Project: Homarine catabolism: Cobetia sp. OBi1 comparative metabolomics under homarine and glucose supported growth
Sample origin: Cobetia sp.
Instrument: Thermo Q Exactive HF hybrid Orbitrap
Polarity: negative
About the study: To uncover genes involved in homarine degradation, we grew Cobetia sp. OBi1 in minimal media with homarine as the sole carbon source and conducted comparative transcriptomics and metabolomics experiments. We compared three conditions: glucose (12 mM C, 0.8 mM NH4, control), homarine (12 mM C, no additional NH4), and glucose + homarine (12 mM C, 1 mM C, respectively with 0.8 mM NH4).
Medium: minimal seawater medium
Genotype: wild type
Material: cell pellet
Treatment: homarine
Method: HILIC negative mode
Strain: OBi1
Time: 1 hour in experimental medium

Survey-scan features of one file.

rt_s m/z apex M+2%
802 367.036 4.1e5 -
806 96.969 2.1e7 38
806 61.987 1.8e6 -
809 171.991 1.4e6 -
809 275.089 3.8e5 -
809 259.023 3.0e5 -
820 100.985 3.1e5 -
824 61.987 1.5e6 -
828 270.926 5.3e5 -
828 252.915 3.0e5 -
832 96.713 7.4e5 -
833 140.977 3.6e6 -
833 96.941 1.9e6 -
833 88.987 1.2e6 -
833 337.907 4.1e5 -
834 95.983 1.6e6 -
834 97.029 3.6e5 -
834 114.935 3.0e5 -
835 292.895 4.2e6 -
835 196.931 3.2e6 -
835 216.909 2.1e6 -
835 123.901 7.4e5 -
835 390.863 6.8e5 -
835 84.008 6.5e5 -
835 505.857 6.2e5 -
835 95.951 4.9e5 -
835 407.889 4.5e5 -
835 178.912 3.1e5 -
836 96.959 1.2e9 5
836 194.927 1.9e8 -
836 196.923 1.7e7 -
836 97.958 9.4e6 -
836 79.956 3.5e6 -
836 195.927 3.0e6 -
836 97.963 2.0e6 -
836 96.713 1.6e6 -
836 97.206 1.5e6 -
836 294.891 7.0e5 -
836 198.919 5.7e5 -
836 61.115 4.6e5 -
836 620.850 4.4e5 -
836 198.927 3.8e5 -
836 735.845 3.0e5 -
837 176.916 2.5e6 -
837 174.937 1.2e6 -
837 314.877 6.4e5 -
837 448.916 4.5e5 -
837 105.018 3.5e5 -
837 283.265 3.3e5 -
838 100.959 4.6e5 -
838 97.009 4.6e5 -
839 96.942 1.9e6 -
839 195.931 4.6e5 -
839 255.233 4.5e5 -
839 96.870 3.8e5 -
839 81.952 3.0e5 -
839 128.034 6.0e5 -
839 205.160 2.8e5 -
840 61.995 1.2e7 -
840 61.987 3.0e6 -
840 98.966 1.3e6 -
842 122.024 3.2e5 -
842 254.894 3.1e5 -
843 61.996 1.2e6 -
843 61.001 1.1e6 -
844 65.013 7.9e5 -
844 92.024 5.4e5 -
844 61.998 2.8e5 -
847 96.978 6.0e5 -
847 61.001 4.4e5 -
848 118.941 1.0e6 -
849 88.987 9.8e5 -
849 96.713 4.3e5 -
852 91.029 4.3e5 -
853 96.969 2.0e6 -
860 191.019 3.9e6 2
861 270.926 3.7e5 -
872 61.987 1.4e6 -
872 96.976 3.2e5 -
876 194.927 1.1e6 -
876 98.955 7.5e5 -
876 118.941 4.6e5 -
882 128.034 2.9e5 -
883 61.987 1.2e6 -
883 194.927 6.6e5 -
883 98.955 6.2e5 -
883 126.904 2.9e5 -
889 95.979 4.5e5 -
889 100.985 2.8e5 -
893 194.927 9.9e5 -
898 95.979 4.4e5 -
900 96.976 2.8e5 -
901 132.056 7.0e5 -
901 91.029 6.2e5 -
902 61.987 1.8e6 -
903 134.894 5.7e5 -
903 126.904 5.6e5 -
903 194.927 5.5e5 -
903 123.901 2.9e5 -
906 92.024 4.6e5 -
906 120.056 3.4e5 -
906 122.035 2.9e5 -
908 61.987 1.6e6 -
909 98.966 4.4e5 -
911 96.976 3.1e5 -
912 134.894 3.7e5 -
913 61.987 1.6e6 -
916 95.979 5.0e5 -
918 100.985 3.0e5 -
920 95.979 4.4e5 -
923 194.906 9.8e5 -
923 96.976 2.9e5 -
926 61.987 1.3e6 -
929 91.029 6.2e5 -
930 96.976 3.0e5 -
931 116.928 2.1e6 -
931 61.987 1.3e6 -
931 100.985 3.3e5 -
933 134.894 6.5e5 -
933 98.955 4.6e5 -
933 126.904 4.3e5 -
933 118.941 3.2e5 -
933 267.073 3.0e5 -
940 61.987 1.1e6 -
940 98.966 3.3e5 -
940 134.894 3.2e5 -
941 202.120 4.9e5 -
946 95.979 4.5e5 -
947 98.966 3.5e5 -
950 61.987 1.0e6 -
950 96.976 3.3e5 -
957 96.976 3.0e5 -
958 61.987 1.6e6 -
958 134.894 8.4e5 -
958 126.904 5.7e5 -
958 98.966 5.0e5 -
958 194.927 5.0e5 -
958 98.955 3.9e5 -
958 267.073 3.2e5 -
958 136.891 3.0e5 -
960 95.979 4.4e5 -
964 132.056 7.1e5 -
964 122.035 3.4e5 -
966 100.985 3.5e5 -
968 65.013 7.3e5 -
969 92.024 5.6e5 -
969 134.035 3.0e5 -
969 95.024 3.0e5 -
980 98.966 3.2e5 -
981 134.894 4.1e5 -
984 96.976 3.1e5 -
986 96.959 5.0e6 -
986 134.894 1.0e6 -
986 126.904 6.0e5 -
986 197.808 5.6e5 -
986 267.073 3.5e5 -
986 136.891 3.2e5 -
987 61.987 1.3e6 -
987 98.966 6.8e5 -
989 112.936 3.1e5 -
992 61.987 1.2e6 -
993 96.976 3.0e5 -
998 267.073 5.4e5 -
999 96.959 5.6e6 -
999 134.894 9.8e5 -
999 126.904 5.3e5 -
999 195.811 4.4e5 -
999 136.891 3.4e5 -
999 199.805 2.9e5 -
1005 61.987 1.6e6 -
1005 98.966 6.9e5 -
1005 134.894 6.7e5 -
1005 95.979 4.6e5 -
1005 267.073 3.6e5 -
1006 96.976 3.0e5 -
1008 91.029 7.3e5 -
1008 122.035 3.2e5 -
1008 134.035 3.2e5 -
1009 244.167 2.9e5 -
1011 100.985 3.4e5 -
1015 61.987 1.5e6 -
1019 100.985 3.6e5 -
1024 82.029 4.6e5 -
1024 107.024 2.9e5 -
1024 112.998 2.8e5 -
1025 122.035 3.7e5 -
1025 134.035 3.1e5 -
1025 96.976 2.9e5 -
1029 100.985 3.7e5 -
1030 61.987 1.2e6 -
1030 120.056 3.5e5 -
1030 105.045 3.3e5 -
1031 90.970 3.0e5 -
1032 96.976 3.0e5 -
1035 90.970 3.1e5 -
1048 90.970 2.8e5 -
1050 61.987 1.1e6 -
1053 122.035 2.9e5 -
1056 90.970 3.3e5 -
1056 238.892 3.0e5 -
